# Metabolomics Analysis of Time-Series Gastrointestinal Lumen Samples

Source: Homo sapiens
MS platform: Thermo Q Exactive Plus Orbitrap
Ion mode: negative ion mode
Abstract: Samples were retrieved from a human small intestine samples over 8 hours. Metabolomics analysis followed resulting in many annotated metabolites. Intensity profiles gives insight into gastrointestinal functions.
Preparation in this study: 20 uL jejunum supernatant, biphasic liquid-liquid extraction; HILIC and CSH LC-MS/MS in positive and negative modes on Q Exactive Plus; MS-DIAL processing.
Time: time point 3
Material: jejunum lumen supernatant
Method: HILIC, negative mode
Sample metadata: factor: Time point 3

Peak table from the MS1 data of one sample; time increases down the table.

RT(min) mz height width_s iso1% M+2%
0.91 257.0113 1.1e5 2 11 -
0.92 98.9541 1.7e5 1 - -
0.92 140.9844 1.2e5 14 - -
0.92 89.0227 3.8e5 4 - -
0.92 92.9263 2.7e5 3 - -
0.94 132.8661 5.4e5 4 - -
0.94 218.9954 1.0e5 2 - -
0.94 112.9839 4.6e5 1 - -
0.94 113.9245 8.1e4 8 - -
0.95 423.0011 2.8e5 2 19 -
0.96 93.0077 3.4e5 2 - -
0.96 101.9320 3.2e5 4 - -
0.96 242.9955 2.4e5 2 10 5
0.96 273.0063 1.7e5 2 9 -
0.97 92.9263 2.5e5 5 - -
0.97 437.0528 2.0e5 2 26 -
0.97 102.9551 8.8e4 3 - -
0.97 98.9375 1.3e5 12 - -
0.97 307.0268 1.0e5 2 19 -
0.98 204.9797 5.9e5 2 6 5
0.98 203.0004 5.8e5 2 8 5
0.98 306.9904 2.3e5 2 14 -
0.98 132.8661 4.2e5 1 - -
0.98 246.9905 1.0e5 2 - -
0.98 102.9551 8.4e4 3 - -
0.99 297.0457 4.3e5 2 - -
0.99 421.0581 1.7e5 2 21 -
0.99 98.9374 1.4e5 1 - -
0.99 298.0450 1.0e5 2 - -
0.99 250.1436 1.3e5 2 18 -
0.99 165.0392 9.3e4 2 - -
1.00 109.0276 1.2e5 2 - -
1.00 163.0245 1.3e5 2 - -
1.00 200.9848 7.7e4 2 - -
1.00 65.0129 3.1e5 8 5 -
1.01 194.9589 1.4e5 2 - -
1.01 65.0129 3.0e5 2 - -
1.01 313.0771 1.5e5 2 - -
1.01 94.9234 1.2e5 2 - -
1.02 65.9969 1.4e5 1 - -
1.02 134.8929 2.5e5 6 - -
1.02 116.0237 1.8e5 8 - -
1.03 230.9955 5.8e5 2 9 4
1.03 132.8661 5.0e5 5 - -
1.03 283.0269 3.3e5 2 13 4
1.03 270.9906 2.5e5 2 12 -
1.03 65.9969 2.4e5 2 - -
1.03 350.0688 2.3e5 2 19 -
1.03 112.9839 5.1e5 7 - -
1.03 363.2081 4.0e5 2 26 33
1.03 216.9797 2.6e5 2 - -
1.03 413.1622 1.9e5 2 24 -
1.03 218.9954 1.7e5 2 - -
1.03 381.1723 1.5e5 2 39 -
1.03 383.1878 1.4e5 2 - -
1.04 329.2472 5.9e5 2 28 -
1.04 101.9320 4.1e5 4 - -
1.04 239.1275 3.6e5 2 - -
1.04 223.0269 3.5e5 3 - -
1.04 96.9584 3.2e5 3 - -
1.04 232.9297 2.4e5 4 - -
1.04 75.8075 2.4e5 2 - -
1.04 297.1515 2.4e5 3 15 -
1.04 91.0285 2.3e5 2 - -
1.04 240.0570 2.2e5 2 - -
1.04 81.8075 2.0e5 2 - -
1.04 339.2081 1.8e5 3 17 37
1.04 299.0251 1.7e5 2 26 17
1.04 191.0181 1.7e5 4 - -
1.04 241.0552 1.6e5 2 - -
1.04 313.0819 1.4e5 2 - -
1.04 75.8089 1.2e5 2 - -
1.04 395.2184 1.1e5 2 - -
1.04 133.0125 1.1e5 2 - -
1.04 81.8091 1.0e5 2 - -
1.04 121.0278 8.9e4 23 - -
1.04 200.9484 8.6e4 3 - -
1.04 203.9355 8.5e4 3 - -
1.05 311.1673 5.6e5 3 18 4
1.05 287.0218 5.4e5 2 11 -
1.05 281.2472 4.9e5 2 21 45
1.05 325.1828 4.8e5 3 21 -
1.05 160.9338 4.0e5 4 - -
1.05 355.1566 3.6e5 3 25 -
1.05 245.0112 2.9e5 2 10 -
1.05 379.1564 2.8e5 3 28 -
1.05 165.0176 2.6e5 4 6 -
1.05 421.2248 2.0e5 2 - -
1.05 138.9858 1.8e5 3 - -
1.05 98.9051 1.3e5 3 - -
1.05 229.9359 1.3e5 4 - -
1.05 295.0269 1.3e5 2 - -
1.05 283.2628 1.1e5 3 - -
1.05 188.9401 9.7e4 4 - -
1.05 349.2377 7.9e4 2 - -
1.06 255.2317 4.4e5 2 17 -
1.06 356.1158 3.3e5 2 20 -
1.06 65.0129 2.7e5 7 - -
1.06 277.2160 1.8e5 2 18 -
1.06 345.0303 1.3e5 2 - -
1.06 339.1981 9.2e4 3 - -
1.06 324.2167 7.5e4 2 - -
1.06 609.2696 2.9e5 2 42 -
1.06 265.1468 2.1e5 3 14 -
1.06 659.2336 2.0e5 3 37 -
1.06 357.0997 1.2e5 2 - -
1.06 133.0125 1.1e5 2 - -
1.06 242.9956 9.1e4 3 - -
1.06 364.0481 7.8e4 2 - -
1.06 253.2159 7.5e4 2 - -
1.07 112.9839 4.4e5 2 - -
1.07 559.2175 2.8e5 2 29 -
1.07 297.2422 2.1e5 2 - -
1.07 98.9374 1.7e5 9 - -
1.07 99.0434 8.9e4 4 - -
1.07 257.0113 8.0e4 2 - -
1.07 88.0208 8.0e4 2 - -
1.07 238.9114 7.5e4 3 - -
1.08 169.8323 5.4e5 2 - -
1.08 203.0811 5.2e5 3 11 -
1.08 167.8350 4.6e5 3 - -
1.08 307.1935 4.4e5 3 14 -
1.08 101.9320 3.7e5 5 - -
1.08 297.0457 3.4e5 2 - -
1.08 171.8298 2.7e5 3 - -
1.08 107.0233 2.4e5 2 - -
1.08 351.2194 2.0e5 2 - -
1.08 675.2285 9.8e4 2 - -
1.08 421.1236 9.0e4 2 - -
1.08 370.1389 8.6e4 2 - -
1.08 213.8783 8.6e4 2 - -
1.08 173.8272 8.3e4 3 - -
1.08 117.0174 8.2e4 3 - -
1.08 643.2386 7.5e4 4 45 -
1.08 487.1703 7.5e4 4 - -
1.09 187.0054 5.6e5 2 - -
1.09 112.9839 3.7e5 2 - -
1.09 269.2110 2.6e5 2 - -
1.09 423.0736 1.6e5 2 - -
1.09 127.0379 1.3e5 2 - -
1.09 255.8210 1.0e5 3 - -
1.09 309.2056 8.9e4 2 - -
1.09 257.8179 8.9e4 4 - -
1.09 277.1794 8.2e4 2 - -
1.10 376.1130 4.3e5 3 19 -
1.10 607.3036 3.3e5 2 - -
1.10 192.0650 2.1e5 2 - -
1.10 337.2040 9.8e4 2 - -
1.10 315.1336 7.8e4 2 - -
1.10 78.2791 5.6e5 3 - -
1.10 285.1232 3.7e5 3 20 -
1.10 136.0386 3.3e5 3 - -
1.10 78.2805 3.0e5 3 - -
1.10 392.1082 2.7e5 3 15 -
1.10 229.0968 2.5e5 3 17 -
1.10 299.2576 2.1e5 3 18 -
1.10 254.1045 1.4e5 3 - -
1.10 78.5299 1.2e5 2 - -
1.10 239.1175 1.1e5 2 - -
1.10 133.0515 1.0e5 2 - -
1.10 244.0966 1.0e5 2 - -
1.10 137.0784 9.4e4 3 - -
1.10 83.0121 8.8e4 2 - -
1.10 624.3005 8.3e4 2 - -
1.10 135.0671 8.2e4 2 - -
1.10 132.0437 7.6e4 2 - -
1.11 126.9032 6.1e5 1 - -
1.11 202.0732 6.1e5 3 10 -
1.11 287.1024 5.1e5 3 15 -
1.11 243.1125 3.4e5 3 21 -
1.11 82.2778 2.4e5 3 - -
1.11 301.1178 2.2e5 3 23 -
1.11 267.1128 2.1e5 3 18 -
1.11 311.2216 2.0e5 2 19 -
1.11 160.0386 1.7e5 3 - -
1.11 204.0650 1.7e5 3 - -
1.11 279.1620 1.3e5 2 - -
1.11 82.2794 1.1e5 3 - -
1.11 319.2263 8.2e4 3 24 -
1.11 257.0919 7.8e4 2 - -
1.12 222.9359 5.1e5 2 - -
1.12 295.2264 3.8e5 2 24 -
1.12 359.1232 1.8e5 2 9 -
1.12 297.2421 1.8e5 2 - -
1.12 197.8064 1.6e5 3 - -
1.12 195.8092 1.4e5 3 - -
1.12 153.8668 1.3e5 3 - -
1.12 454.1598 8.5e4 2 - -
1.12 199.8034 7.5e4 4 - -
1.12 138.0179 5.8e5 2 - -
1.12 134.8929 5.5e5 4 - -
1.12 531.3006 3.2e5 1 - -
1.12 66.2862 2.4e5 2 - -
1.12 244.9749 2.1e5 2 - -
1.12 309.1726 2.0e5 2 - -
1.12 109.0390 1.6e5 3 - -
1.12 136.8899 1.4e5 4 - -
1.12 66.2874 1.4e5 2 - -
1.12 333.1337 1.2e5 1 - -
1.12 183.0031 1.0e5 2 - -
